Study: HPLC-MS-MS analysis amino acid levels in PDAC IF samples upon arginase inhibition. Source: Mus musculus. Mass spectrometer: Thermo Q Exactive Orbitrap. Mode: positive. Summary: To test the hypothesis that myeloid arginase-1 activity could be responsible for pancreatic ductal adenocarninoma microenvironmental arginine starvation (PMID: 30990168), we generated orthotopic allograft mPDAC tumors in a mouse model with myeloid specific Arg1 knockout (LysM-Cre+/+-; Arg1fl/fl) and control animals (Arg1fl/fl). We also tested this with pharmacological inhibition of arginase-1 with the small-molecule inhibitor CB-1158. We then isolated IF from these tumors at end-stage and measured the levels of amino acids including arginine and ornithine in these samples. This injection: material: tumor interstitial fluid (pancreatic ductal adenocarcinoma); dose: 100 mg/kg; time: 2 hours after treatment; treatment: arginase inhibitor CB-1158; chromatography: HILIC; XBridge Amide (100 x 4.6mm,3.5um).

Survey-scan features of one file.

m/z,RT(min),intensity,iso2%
157.097,8.04,3.2e5,-
388.081,8.04,2.4e5,-
142.086,8.04,8.3e4,-
188.070,8.04,5.8e4,-
88.112,8.04,4.3e4,-
121.087,8.06,7.8e5,-
136.940,8.06,4.9e5,-
176.008,8.06,4.0e5,-
160.034,8.06,2.6e5,-
182.022,8.06,2.4e5,-
394.094,8.06,2.3e5,-
163.111,8.06,2.2e5,-
166.048,8.06,1.9e5,-
140.108,8.06,1.9e5,-
404.055,8.06,1.5e5,-
231.133,8.06,1.4e5,-
214.038,8.06,1.3e5,-
74.072,8.06,1.3e5,-
191.982,8.06,1.2e5,-
261.078,8.06,1.1e5,-
186.112,8.06,7.6e4,-
197.996,8.06,7.4e4,-
203.931,8.06,6.5e4,-
236.149,8.06,4.7e4,-
372.113,8.06,4.5e4,-
435.988,8.08,1.8e5,-
255.065,8.08,1.6e5,-
104.119,8.08,1.4e5,-
143.118,8.08,1.2e5,-
145.099,8.08,8.8e4,-
281.054,8.08,7.5e4,-
274.059,8.08,7.3e4,-
223.273,8.08,6.6e4,-
376.341,8.08,6.3e4,-
174.132,8.08,4.8e4,-
110.071,8.08,4.4e4,-
120.081,8.11,1.8e5,-
127.050,8.11,1.3e5,-
177.134,8.11,1.2e5,-
221.042,8.11,1.1e5,-
344.031,8.11,1.1e5,-
332.955,8.11,9.0e4,-
180.978,8.11,5.0e4,-
152.070,8.11,4.8e4,-
362.119,8.11,4.4e4,-
355.110,8.13,3.6e5,-
140.068,8.13,3.0e5,-
289.143,8.13,2.7e5,-
285.013,8.13,2.2e5,-
269.040,8.13,2.0e5,-
204.133,8.13,1.8e5,-
497.139,8.13,1.7e5,-
297.144,8.13,1.5e5,-
377.091,8.13,1.4e5,-
339.059,8.13,1.3e5,-
112.089,8.13,1.1e5,-
109.076,8.13,9.0e4,-
393.065,8.13,8.9e4,-
275.160,8.13,8.0e4,-
228.232,8.13,5.0e4,-
121.105,8.13,4.2e4,-
211.273,8.16,3.0e5,-
60.056,8.16,1.6e5,-
110.060,8.16,1.0e5,-
104.115,8.16,6.8e4,-
219.122,8.16,6.3e4,-
164.074,8.16,6.2e4,-
415.048,8.16,5.5e4,-
112.050,8.16,4.7e4,-
96.055,8.16,3.3e4,-
196.096,8.18,1.8e5,-
481.165,8.18,1.7e5,-
180.101,8.18,5.5e4,-
432.140,8.18,5.2e4,-
459.100,8.18,4.8e4,-
171.076,8.18,4.4e4,-
272.045,8.18,3.8e4,-
134.106,8.18,3.8e4,-
186.106,8.20,5.9e5,-
279.038,8.20,3.3e5,-
263.073,8.20,2.9e5,-
279.047,8.20,2.0e5,-
259.092,8.20,1.7e5,-
127.032,8.20,1.6e5,-
262.081,8.20,1.6e5,-
231.093,8.20,1.5e5,-
224.061,8.20,1.3e5,-
244.079,8.20,1.2e5,-
459.183,8.20,1.2e5,-
318.190,8.20,9.6e4,-
106.046,8.20,8.0e4,-
148.060,8.20,7.0e4,-
383.115,8.20,6.9e4,-
178.040,8.20,6.8e4,-
448.105,8.20,6.5e4,-
208.087,8.20,5.5e4,-
82.026,8.20,5.5e4,-
126.091,8.20,4.9e4,-
244.190,8.20,3.8e4,-
338.013,8.20,3.8e4,-
